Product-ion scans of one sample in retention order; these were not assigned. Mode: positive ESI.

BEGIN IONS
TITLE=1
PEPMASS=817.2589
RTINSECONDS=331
817.2571 100
730.5408 34
777.5087 12
184.0743 9
59.0638 8
693.4545 4
804.5406 3
759.5757 3
730.5157 3
776.4996 2
752.5195 2
730.4863 2
804.5575 1
802.5122 1
END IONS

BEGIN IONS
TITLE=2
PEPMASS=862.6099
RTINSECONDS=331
804.5496 100
862.6083 22
184.0723 13
585.5298 2
END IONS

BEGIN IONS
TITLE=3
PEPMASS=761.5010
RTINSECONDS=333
616.1742 100
184.0731 39
744.5471 23
703.6112 19
703.5615 18
310.3129 13
308.3031 5
429.3637 5
730.5424 5
702.4994 5
185.0809 5
337.2863 3
685.5316 3
620.4903 3
END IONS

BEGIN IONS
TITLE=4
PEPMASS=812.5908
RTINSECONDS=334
754.5358 100
812.5848 30
184.0733 15
627.5270 8
752.5306 3
626.5223 3
576.5062 2
794.6042 2
END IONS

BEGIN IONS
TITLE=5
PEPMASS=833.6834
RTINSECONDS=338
572.5245 100
833.6782 70
184.0731 55
775.5666 40
554.5153 40
648.4604 37
734.5753 37
599.5023 12
185.0765 9
647.4458 8
773.5226 8
650.5133 7
688.4922 6
677.4474 5
END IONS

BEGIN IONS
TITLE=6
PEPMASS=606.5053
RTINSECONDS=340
489.3944 100
429.3717 45
606.5081 10
405.3737 5
177.0905 4
401.3707 3
373.3083 2
165.0918 2
100.1115 2
447.3811 2
END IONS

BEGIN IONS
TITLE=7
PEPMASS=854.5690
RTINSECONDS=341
577.5200 100
854.5628 73
837.5493 11
184.0733 7
END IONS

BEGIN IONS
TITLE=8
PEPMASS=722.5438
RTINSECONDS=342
722.5535 100
184.0731 13
520.5105 7
693.0118 6
502.5067 5
682.4500 4
462.7957 3
185.0711 2
718.5416 1
280.2613 1
704.5750 1
682.4271 1
502.4854 1
END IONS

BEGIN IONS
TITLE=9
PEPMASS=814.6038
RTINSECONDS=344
756.5528 100
814.5989 20
184.0729 13
755.4624 4
631.4679 3
END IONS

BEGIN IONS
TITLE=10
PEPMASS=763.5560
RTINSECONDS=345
705.5774 100
184.0727 23
704.5843 22
763.5643 19
622.4866 17
725.5549 13
733.5187 7
185.0777 6
666.4902 6
578.5255 5
444.2344 4
577.5063 3
578.5054 3
542.4988 2
END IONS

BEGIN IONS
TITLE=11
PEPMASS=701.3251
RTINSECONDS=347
184.0738 100
264.2695 5
END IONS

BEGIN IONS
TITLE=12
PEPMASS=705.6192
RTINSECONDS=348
184.0737 100
185.0768 38
186.0781 18
687.5665 6
125.0003 4
END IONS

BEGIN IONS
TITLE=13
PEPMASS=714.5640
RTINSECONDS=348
703.5734 100
573.4894 46
666.4819 45
184.0734 41
542.4957 27
704.5901 5
685.5646 4
667.4988 3
502.4886 3
599.5093 2
520.5078 2
END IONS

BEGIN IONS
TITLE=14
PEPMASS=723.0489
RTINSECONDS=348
723.0460 100
502.5005 10
693.5120 8
520.5085 7
503.5093 4
521.5065 4
280.2639 2
652.4395 2
264.2723 2
462.7978 2
693.0148 1
184.0718 1
683.4362 1
265.2616 1
END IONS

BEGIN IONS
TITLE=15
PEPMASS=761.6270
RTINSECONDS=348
703.5745 100
184.0732 31
761.6245 12
END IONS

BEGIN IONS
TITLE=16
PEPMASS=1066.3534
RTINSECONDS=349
703.5701 100
725.5538 83
1066.3423 74
704.5737 55
726.5570 45
184.0723 26
666.4713 17
542.4856 7
667.4965 5
543.4894 3
END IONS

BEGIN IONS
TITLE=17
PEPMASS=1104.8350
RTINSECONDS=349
703.5699 100
1104.8429 88
725.5600 73
726.5636 64
725.5307 46
703.5993 41
802.5467 41
704.5837 37
184.0759 26
542.4943 19
667.4777 16
704.5634 9
725.5803 9
704.5956 8
END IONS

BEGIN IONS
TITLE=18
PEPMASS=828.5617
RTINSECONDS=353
828.5505 100
769.4739 13
645.4841 13
184.0731 2
770.5597 2
623.5052 1
782.5596 1
745.5527 1
END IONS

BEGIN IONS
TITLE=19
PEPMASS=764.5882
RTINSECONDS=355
623.5020 100
706.5363 62
184.0734 27
337.2748 8
579.5337 3
END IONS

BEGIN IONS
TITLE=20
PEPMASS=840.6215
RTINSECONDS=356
782.5682 100
184.0736 15
627.5354 2
END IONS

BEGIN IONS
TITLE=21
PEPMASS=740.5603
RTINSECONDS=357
740.5508 100
599.5021 54
184.0739 18
729.5897 2
END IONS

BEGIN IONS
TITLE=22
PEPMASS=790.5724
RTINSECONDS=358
732.5541 100
184.0730 27
369.3518 13
605.5405 12
627.5347 10
628.5357 9
404.3895 6
763.4562 4
649.5151 4
731.4648 3
747.0263 3
764.4669 3
604.5380 3
607.4721 2
END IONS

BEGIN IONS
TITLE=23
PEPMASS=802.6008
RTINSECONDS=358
744.5549 100
619.4705 60
743.4619 46
184.0728 45
597.4948 6
603.5346 4
185.0760 3
759.0193 3
END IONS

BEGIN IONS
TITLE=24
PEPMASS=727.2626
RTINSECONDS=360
668.5042 100
544.5092 77
59.0653 13
668.4827 13
585.4725 12
544.5317 12
725.5729 7
59.0592 6
59.0722 6
END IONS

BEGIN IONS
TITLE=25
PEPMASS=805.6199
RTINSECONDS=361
805.6176 100
184.0736 42
746.4818 12
622.4892 10
782.5715 6
600.5084 3
745.4674 3
732.5457 3
621.4823 3
787.6129 2
783.5805 1
125.0005 1
146.9794 1
746.5265 1
END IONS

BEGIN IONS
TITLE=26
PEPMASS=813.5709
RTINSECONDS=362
628.5397 100
627.5353 14
341.3068 6
342.3094 5
END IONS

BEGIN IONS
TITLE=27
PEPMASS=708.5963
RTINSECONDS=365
708.5982 100
184.0741 26
185.0769 12
186.0777 10
593.5115 1
187.0866 1
END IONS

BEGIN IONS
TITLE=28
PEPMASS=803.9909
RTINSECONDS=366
184.0738 100
782.5705 57
783.5693 54
745.4805 13
784.5765 10
185.0731 8
621.4866 6
125.0032 5
603.5273 5
784.5602 4
185.0862 3
541.3807 3
717.5750 3
END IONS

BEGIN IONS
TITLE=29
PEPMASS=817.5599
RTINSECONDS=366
759.5779 100
806.5728 52
184.0746 49
645.4837 13
718.5981 10
717.5787 9
634.4873 9
717.5995 8
758.4935 8
718.5684 7
769.4616 6
807.5728 6
808.6027 6
185.0746 5
END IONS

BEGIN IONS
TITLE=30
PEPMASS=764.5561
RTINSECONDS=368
764.5562 100
623.5035 32
184.0731 15
579.5505 1
762.1137 1
705.4744 1
END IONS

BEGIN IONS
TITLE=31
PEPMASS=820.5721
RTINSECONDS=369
820.5762 100
184.0709 17
761.4317 9
761.4557 9
782.5695 4
759.5618 2
783.5937 1
END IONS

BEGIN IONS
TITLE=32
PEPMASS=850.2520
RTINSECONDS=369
850.2532 100
355.0705 43
371.1041 26
445.1223 18
429.0884 16
281.0522 11
341.0263 9
223.0596 8
815.2344 7
341.0016 6
815.1943 5
267.0009 4
577.1161 1
END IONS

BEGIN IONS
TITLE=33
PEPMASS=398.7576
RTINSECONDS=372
319.1950 100
398.7599 34
295.1916 8
163.0176 5
221.0824 4
124.9985 3
319.1683 3
71.0891 2
END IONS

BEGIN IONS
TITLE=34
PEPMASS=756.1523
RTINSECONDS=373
184.0725 100
185.0765 6
124.9969 2
END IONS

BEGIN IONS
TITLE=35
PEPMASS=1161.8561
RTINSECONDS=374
758.5685 100
808.5810 34
759.5756 27
1161.8387 27
782.5654 25
780.5547 20
806.5585 11
184.0723 10
784.5770 10
783.5671 9
781.5611 7
785.5952 6
781.5342 6
805.5222 5
END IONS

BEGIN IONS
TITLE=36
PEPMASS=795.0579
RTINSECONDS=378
784.5867 100
184.0740 82
786.5895 34
780.5410 25
758.5532 24
787.5970 18
185.0750 15
785.6075 14
785.5837 11
783.5518 11
759.5793 10
783.5696 10
785.5613 9
781.5402 9
END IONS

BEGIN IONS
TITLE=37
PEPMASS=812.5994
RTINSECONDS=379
812.5928 100
627.5328 51
184.0726 10
341.3049 4
185.0768 4
186.0779 4
753.4818 2
END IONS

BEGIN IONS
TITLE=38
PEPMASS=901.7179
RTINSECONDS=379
901.7171 100
759.5748 86
784.5809 47
786.5939 44
184.0734 29
758.5632 25
785.5937 14
758.5874 10
759.6022 6
841.5886 4
629.5334 2
841.5608 2
END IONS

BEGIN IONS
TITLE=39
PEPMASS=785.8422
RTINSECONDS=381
184.0729 100
185.0758 37
783.0791 9
125.0002 9
86.0979 3
END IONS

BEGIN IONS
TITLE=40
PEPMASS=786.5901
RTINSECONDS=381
786.5891 100
184.0732 26
185.0765 11
186.0781 5
124.9999 1
784.0785 1
END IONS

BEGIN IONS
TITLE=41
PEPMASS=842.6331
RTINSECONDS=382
784.5851 100
842.6218 39
184.0731 16
657.5721 4
END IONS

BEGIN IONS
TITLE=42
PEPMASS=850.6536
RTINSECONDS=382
850.6487 100
579.5325 18
792.5768 13
790.4786 5
790.5102 4
626.5311 4
184.0721 3
100.1113 3
579.5656 2
790.5990 1
709.5126 1
185.0751 1
END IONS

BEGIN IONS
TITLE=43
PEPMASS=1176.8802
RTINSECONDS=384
784.5823 100
785.5832 55
184.0728 10
786.5843 4
END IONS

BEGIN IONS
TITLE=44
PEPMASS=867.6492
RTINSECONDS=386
809.5869 100
784.5837 99
184.0733 24
867.6434 22
808.5895 9
END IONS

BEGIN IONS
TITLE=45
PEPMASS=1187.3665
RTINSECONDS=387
784.5803 100
806.5610 99
184.0727 24
772.5788 23
785.5927 19
808.5891 18
807.5698 18
806.5937 15
830.5355 12
780.5766 11
1157.3699 10
782.5840 9
785.5601 9
798.5872 8
END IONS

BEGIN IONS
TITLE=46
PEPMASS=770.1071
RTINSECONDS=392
184.0725 100
185.0762 16
124.9995 4
580.5376 2
END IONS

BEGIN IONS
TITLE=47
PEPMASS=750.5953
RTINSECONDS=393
609.5212 100
386.2761 66
387.2794 53
385.2738 32
365.2646 25
364.2606 20
366.2676 14
184.0725 10
510.2923 5
509.2860 5
608.5096 4
363.2904 4
732.5377 3
280.2713 3
END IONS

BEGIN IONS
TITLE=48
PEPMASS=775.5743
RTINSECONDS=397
386.2775 100
385.2732 90
634.5291 54
390.2767 49
391.2803 46
509.2826 8
508.2859 7
184.0731 7
757.5386 7
292.2984 5
633.5218 4
465.3156 3
293.3058 3
END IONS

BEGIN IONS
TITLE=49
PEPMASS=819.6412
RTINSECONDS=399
761.5870 100
184.0731 39
760.5870 13
185.0759 5
END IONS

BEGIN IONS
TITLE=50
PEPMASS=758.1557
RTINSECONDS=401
184.0732 100
125.0002 3
185.0747 2
END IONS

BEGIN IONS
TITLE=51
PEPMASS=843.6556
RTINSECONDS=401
760.5828 100
834.5983 44
835.6029 43
184.0733 19
843.6482 7
785.5861 4
836.6086 3
784.5306 2
END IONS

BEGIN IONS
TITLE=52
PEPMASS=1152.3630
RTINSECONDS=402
783.5692 100
1152.3696 72
760.5830 72
782.5640 62
761.5873 39
784.5827 25
184.0740 12
198.0920 4
600.4969 3
END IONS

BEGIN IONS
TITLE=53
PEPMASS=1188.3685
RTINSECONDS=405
1188.3518 100
782.5631 58
786.5986 41
783.5611 41
808.5646 33
780.5579 28
794.6003 25
810.6047 21
834.5864 20
832.6007 17
760.5782 17
760.5974 16
184.0749 14
810.5833 13
END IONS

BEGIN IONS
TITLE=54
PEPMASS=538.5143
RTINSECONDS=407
520.5103 100
264.2680 78
502.5000 11
282.2809 11
252.2672 7
236.2335 6
505.1072 6
281.0511 3
490.4974 3
147.0648 2
END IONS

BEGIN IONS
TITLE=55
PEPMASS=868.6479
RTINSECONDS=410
810.5987 100
868.6400 18
184.0737 14
808.5670 2
END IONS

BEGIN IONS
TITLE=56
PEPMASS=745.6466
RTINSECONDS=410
184.0730 100
604.5376 69
603.5336 5
727.6075 3
124.9996 2
END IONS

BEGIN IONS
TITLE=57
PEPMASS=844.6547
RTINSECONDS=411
786.5991 100
184.0727 15
END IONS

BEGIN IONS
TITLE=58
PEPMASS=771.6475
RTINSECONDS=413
630.5426 100
184.0728 87
628.5364 20
629.5413 19
185.0766 4
342.3087 4
343.3115 3
341.3054 3
END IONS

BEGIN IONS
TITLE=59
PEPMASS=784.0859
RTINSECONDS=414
184.0736 100
185.0782 8
125.0012 3
765.6274 2
END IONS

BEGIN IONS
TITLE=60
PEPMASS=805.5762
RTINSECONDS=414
805.5720 100
506.3629 11
502.3311 10
184.0736 10
603.5359 5
765.4687 5
746.5109 5
746.5357 3
663.4473 3
606.5504 2
185.0769 2
622.4849 2
620.5541 1
797.6205 1
END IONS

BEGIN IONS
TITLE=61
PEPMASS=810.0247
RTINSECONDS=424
184.0723 100
750.5062 19
626.5219 13
185.0771 6
124.9972 5
791.6475 4
760.6349 4
625.5035 3
END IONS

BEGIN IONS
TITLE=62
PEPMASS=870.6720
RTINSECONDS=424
812.6138 100
184.0731 12
END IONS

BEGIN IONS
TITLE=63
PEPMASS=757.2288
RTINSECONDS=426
184.0757 100
615.5640 72
184.0688 21
END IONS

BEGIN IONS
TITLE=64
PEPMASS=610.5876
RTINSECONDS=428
610.5950 100
575.4911 37
593.4649 27
59.0618 24
369.3425 21
338.2803 13
337.2689 13
592.5749 13
338.2930 10
312.2526 10
311.2582 10
575.5144 9
339.2763 7
575.4680 4
END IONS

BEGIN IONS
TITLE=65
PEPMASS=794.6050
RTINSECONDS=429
794.5970 100
653.5481 41
184.0733 15
END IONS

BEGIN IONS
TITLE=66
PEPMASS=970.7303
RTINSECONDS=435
970.7173 100
952.7054 89
628.6010 88
610.5984 14
646.6119 12
264.2695 11
788.6152 8
808.6600 6
262.2497 5
789.6210 4
790.6706 4
646.5828 3
579.5437 3
790.6387 3
END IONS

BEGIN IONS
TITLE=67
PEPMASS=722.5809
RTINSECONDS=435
581.5408 100
580.5359 15
579.5321 9
END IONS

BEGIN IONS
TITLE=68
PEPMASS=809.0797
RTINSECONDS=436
625.5742 100
749.5545 72
809.0742 42
184.0755 27
789.6179 26
667.5684 15
789.6411 13
627.5375 8
579.5306 8
749.5200 8
580.5375 7
86.0973 4
606.5452 4
749.5792 3
END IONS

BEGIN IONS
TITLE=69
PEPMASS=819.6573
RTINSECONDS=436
579.5349 100
720.5483 80
759.5124 22
761.5838 11
761.6365 11
760.5342 11
657.6203 7
504.3416 6
184.0718 5
507.3673 3
634.5731 3
677.4679 3
678.5613 3
760.5783 3
END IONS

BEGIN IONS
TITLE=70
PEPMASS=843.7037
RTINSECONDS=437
785.6454 100
843.6985 21
184.0728 20
681.6319 3
663.6055 2
END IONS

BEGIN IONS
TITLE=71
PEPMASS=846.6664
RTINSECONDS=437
788.6157 100
184.0732 15
END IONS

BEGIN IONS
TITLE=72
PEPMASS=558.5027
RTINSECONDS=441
523.4711 100
285.2435 24
313.2734 19
558.5100 15
341.3065 9
541.4827 3
57.0745 2
462.9976 2
229.2197 2
END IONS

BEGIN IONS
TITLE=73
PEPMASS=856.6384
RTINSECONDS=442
856.6411 100
798.6376 24
184.0732 15
796.6290 1
797.4982 1
797.5278 1
739.6171 1
773.5344 1
761.5114 1
853.8946 1
797.6094 1
651.5441 1
END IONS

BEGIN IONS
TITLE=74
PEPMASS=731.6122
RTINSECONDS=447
731.6033 100
590.5786 37
184.0732 24
572.5782 11
713.5923 7
729.2736 2
670.5717 2
364.3625 1
236.2376 1
350.3381 1
544.5657 1
END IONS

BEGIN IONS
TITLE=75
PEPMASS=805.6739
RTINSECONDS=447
805.6694 100
184.0734 18
747.6079 4
746.6007 2
664.5683 1
795.6349 1
185.0767 1
796.6406 1
774.6567 1
746.4893 1
776.0910 1
END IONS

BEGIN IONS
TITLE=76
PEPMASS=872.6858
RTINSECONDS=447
814.6315 100
184.0732 16
END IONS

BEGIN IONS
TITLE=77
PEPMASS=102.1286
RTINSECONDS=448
102.1292 100
60.0472 76
60.0836 13
58.0684 11
74.0987 8
72.0834 2
END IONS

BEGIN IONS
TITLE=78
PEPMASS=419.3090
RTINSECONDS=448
419.3100 100
162.9460 17
377.2167 12
336.1673 11
149.0284 10
71.0892 9
262.2438 7
294.1900 4
149.0155 2
END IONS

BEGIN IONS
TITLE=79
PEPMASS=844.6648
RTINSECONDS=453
786.6010 100
785.5461 25
659.6019 14
682.6336 13
184.0739 12
182.1648 10
686.4415 5
784.3702 5
661.5498 4
664.6058 3
664.6329 3
181.1694 3
785.5862 3
784.5699 2
END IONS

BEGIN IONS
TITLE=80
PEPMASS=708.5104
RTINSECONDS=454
708.5100 100
663.4546 78
607.3922 45
551.3291 33
495.2657 27
439.2047 6
END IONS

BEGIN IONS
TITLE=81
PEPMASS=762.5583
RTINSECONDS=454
762.5573 100
663.4524 22
607.3898 10
100.1128 10
551.3267 6
495.2649 5
184.0731 3
760.1241 1
439.2072 1
83.0868 1
END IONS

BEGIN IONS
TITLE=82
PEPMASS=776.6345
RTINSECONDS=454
184.0732 100
663.4515 25
185.0766 20
607.3917 11
551.3256 6
186.0779 5
385.2678 3
125.0003 2
END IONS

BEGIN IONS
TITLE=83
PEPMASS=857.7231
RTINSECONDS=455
799.6650 100
857.7111 29
184.0727 19
END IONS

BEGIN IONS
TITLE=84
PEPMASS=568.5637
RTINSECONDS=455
568.5701 100
550.5601 87
369.3487 26
284.2965 16
266.2847 11
254.2850 5
END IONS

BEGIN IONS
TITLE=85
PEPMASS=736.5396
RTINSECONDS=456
736.5457 100
369.3510 14
74.1001 9
491.3830 4
184.0698 3
607.3777 3
147.1136 1
END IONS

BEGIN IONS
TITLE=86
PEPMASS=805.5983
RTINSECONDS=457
805.5927 100
385.2768 17
386.2760 16
664.5699 13
420.3270 10
421.3240 8
143.1549 6
184.0681 4
509.2914 3
294.2349 2
643.6321 2
787.6741 2
800.6744 1
788.6627 1
END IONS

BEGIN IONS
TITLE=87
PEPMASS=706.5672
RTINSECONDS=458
565.5540 100
706.5726 70
184.0750 7
689.5292 2
282.2870 2
END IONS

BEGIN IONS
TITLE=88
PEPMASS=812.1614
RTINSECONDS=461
809.6486 100
810.6507 92
184.0732 87
812.1609 69
787.6677 67
788.6708 55
776.5853 23
752.5859 20
750.5710 20
777.5912 17
628.5906 17
627.5797 14
751.5602 10
626.5825 10
END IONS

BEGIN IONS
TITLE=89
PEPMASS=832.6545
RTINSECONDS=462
832.6558 100
774.6371 20
670.6344 15
184.0733 9
652.6243 8
691.5980 5
612.6025 4
803.1077 4
630.6309 3
792.5653 3
649.5023 2
630.5986 2
773.5070 1
185.0748 1
END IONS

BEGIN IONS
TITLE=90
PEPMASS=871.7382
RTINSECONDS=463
813.6834 100
184.0730 19
871.7369 11
END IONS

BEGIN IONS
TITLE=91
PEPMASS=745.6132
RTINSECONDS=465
745.6150 100
604.6019 97
586.5895 29
727.6105 13
264.2682 5
184.0718 4
684.5693 4
364.3548 3
END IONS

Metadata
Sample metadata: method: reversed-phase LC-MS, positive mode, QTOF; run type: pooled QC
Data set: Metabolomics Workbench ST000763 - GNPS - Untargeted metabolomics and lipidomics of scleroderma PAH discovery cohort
